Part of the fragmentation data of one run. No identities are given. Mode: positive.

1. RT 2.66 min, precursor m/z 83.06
<pre>
80.0351 : 464
81.0890 : 99
83.0609 : 999
</pre>

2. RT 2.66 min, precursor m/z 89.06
<pre>
76.9990 : 141
77.9996 : 210
86.0041 : 328
87.0048 : 999
</pre>

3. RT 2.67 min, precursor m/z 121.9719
<pre>
80.9457 : 737
98.9561 : 250
116.9665 : 999
</pre>

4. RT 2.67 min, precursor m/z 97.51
<pre>
76.9988 : 536
79.0221 : 66
79.9495 : 39
86.0040 : 999
95.0094 : 230
</pre>

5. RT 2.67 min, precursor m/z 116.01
<pre>
75.0268 : 999
76.9990 : 180
84.9605 : 57
86.0041 : 360
88.0765 : 49
92.9486 : 59
93.0372 : 996
95.0096 : 102
98.0694 : 49
107.0005 : 103
</pre>

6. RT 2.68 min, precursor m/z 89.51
<pre>
77.9995 : 258
87.0047 : 999
</pre>

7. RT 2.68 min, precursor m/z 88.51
<pre>
76.9989 : 535
77.9885 : 34
79.0220 : 72
86.0041 : 999
</pre>

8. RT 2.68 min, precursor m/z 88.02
<pre>
76.9989 : 521
77.9887 : 60
79.0223 : 101
86.0040 : 999
88.0222 : 63
</pre>

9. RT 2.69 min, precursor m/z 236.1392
<pre>
105.0342 : 22
122.0604 : 153
146.0239 : 57
164.1071 : 249
176.0816 : 24
177.0656 : 74
190.0862 : 68
194.0925 : 404
218.1291 : 124
236.1394 : 999
</pre>

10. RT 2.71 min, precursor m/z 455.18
<pre>
134.0602 : 213
175.0728 : 180
308.1254 : 999
</pre>

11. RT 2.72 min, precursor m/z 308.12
<pre>
134.0602 : 687
175.0728 : 999
</pre>

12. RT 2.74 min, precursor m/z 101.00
<pre>
82.0116 : 252
83.0498 : 999
86.0042 : 71
89.0026 : 213
98.9459 : 39
101.0039 : 107
</pre>

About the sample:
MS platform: Q Exactive
Study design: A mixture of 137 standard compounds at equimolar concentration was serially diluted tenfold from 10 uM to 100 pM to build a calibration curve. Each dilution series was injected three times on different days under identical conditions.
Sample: dose: 1 uM; material: mixture of 137 standard compounds; method: Q Exactive; run type: standard
Data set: 137 Standarts QE No Background
Accession: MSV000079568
